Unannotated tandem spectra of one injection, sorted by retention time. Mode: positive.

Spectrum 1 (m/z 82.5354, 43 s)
53.002:6 58.998:8 62.024:3 71.029:29 74.032:4 77.009:10 78.033:7 80.034:100 81.033:10

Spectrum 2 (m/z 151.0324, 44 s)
68.982:43 82.014:28 86.993:100 87.994:11 88.991:8 100.025:20 105.004:61 110.009:37 114.988:35 118.035:20 123.014:46 128.019:35 132.998:24 146.030:33

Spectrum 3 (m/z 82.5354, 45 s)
58.998:9 62.023:4 69.027:7 71.029:41 72.028:6 77.008:8 78.033:4 80.035:100 81.033:16

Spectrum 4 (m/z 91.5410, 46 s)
58.997:5 62.024:7 71.029:68 72.028:4 80.034:100 81.034:5 82.014:8 89.040:6

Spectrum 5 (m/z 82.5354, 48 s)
71.029:18 72.029:4 77.008:4 78.033:3 80.034:100 81.033:19

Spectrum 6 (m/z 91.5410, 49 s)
58.997:4 71.029:27 80.034:100 81.033:8 82.014:5 83.037:7 87.042:5 89.040:24

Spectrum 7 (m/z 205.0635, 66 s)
80.948:100 82.945:16 85.028:17 123.013:6 142.035:4 145.044:4 146.031:4 146.960:5 147.033:5 158.130:7 160.045:10 162.043:4 164.921:12 183.060:4

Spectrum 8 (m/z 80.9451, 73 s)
46.995:10 61.008:8 62.018:18 62.990:6 63.998:100 65.000:7 65.994:8 79.020:42 80.947:22

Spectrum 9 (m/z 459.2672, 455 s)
91.055:9 121.013:53 137.008:45 153.004:15 155.019:12 171.014:72 172.014:10 263.131:11 279.124:10 281.139:32 297.135:10 299.149:100 300.152:18 459.273:19

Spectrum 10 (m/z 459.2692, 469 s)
121.013:57 122.013:6 137.009:40 153.003:27 155.019:12 171.014:61 263.129:15 279.123:10 281.139:28 297.133:15 299.149:100 300.152:24 315.146:9 459.275:20

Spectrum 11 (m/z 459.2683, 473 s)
121.013:47 137.008:43 153.003:30 155.019:17 171.014:59 172.015:10 263.128:18 279.123:8 281.139:24 297.134:10 299.149:100 300.151:27 301.151:10 315.145:9

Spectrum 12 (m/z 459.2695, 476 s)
121.013:55 137.008:40 153.004:20 155.019:14 171.013:73 172.013:10 263.128:21 279.123:13 281.140:32 297.133:14 299.149:100 300.152:21 315.144:10 459.275:21

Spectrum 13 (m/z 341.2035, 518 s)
57.066:11 69.068:11 81.070:19 93.069:15 95.087:11 109.101:16 121.101:13 143.085:12 147.116:20 161.131:10 187.149:12 255.208:12 301.217:11 341.209:100

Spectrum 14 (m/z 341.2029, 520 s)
81.070:100 93.070:65 95.086:88 107.085:66 109.101:55 131.084:54 133.100:63 143.087:65 147.118:73 157.100:58 171.117:60 189.163:58 283.207:80 299.167:76

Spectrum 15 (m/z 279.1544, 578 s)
57.069:10 149.023:100 150.027:12 167.033:3 190.049:3

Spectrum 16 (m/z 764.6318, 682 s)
161.132:3 184.073:35 199.133:4 241.195:3 259.206:5 285.242:4 311.258:14 312.261:3 333.243:9 335.258:4 500.395:2 761.612:4 762.627:18 764.642:100

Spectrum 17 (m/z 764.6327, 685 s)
161.132:3 184.073:41 185.076:2 259.206:4 285.242:11 311.258:16 312.264:3 333.243:8 482.388:3 575.503:2 627.534:2 761.615:3 762.626:10 764.642:100

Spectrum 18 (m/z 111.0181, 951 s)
68.993:24 77.998:26 78.997:7 84.002:16 86.006:7 87.004:96 93.007:7 96.009:100 97.009:13 98.014:16 99.013:14 105.014:13 106.014:15 108.957:8

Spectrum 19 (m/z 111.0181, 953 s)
77.999:21 81.937:7 84.003:6 87.004:100 88.004:12 96.009:88 97.009:10 98.013:18 99.013:14 99.948:7 100.012:6 103.017:6 105.014:10 108.959:8

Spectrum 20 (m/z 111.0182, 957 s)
68.993:5 72.937:5 77.999:20 81.937:6 87.004:91 90.948:6 95.012:6 96.009:100 97.009:5 98.014:9 99.013:12 100.011:5 105.014:10 108.958:11

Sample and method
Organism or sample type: Taonia atomaria
Instrument: LCMS q-Tof
Preparation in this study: Fronds dipped 5 s in methanol; UHPLC (Kinetex phenylhexyl) with Bruker QToF Impact II, positive ESI; XCMS processing.
Study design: Surface metabolome of the brown alga Taonia atomaria was monitored monthly from February to July 2017 at five Mediterranean sites with different trace metal contamination. The study relates surface metabolite profiles to season, site, and environmental parameters such as temperature and copper.
Sample: material: algal surface extract; extract: methanol, 5 s dip
Study: Taonia atomaria surface metabolome 2017 monitoring
Accession: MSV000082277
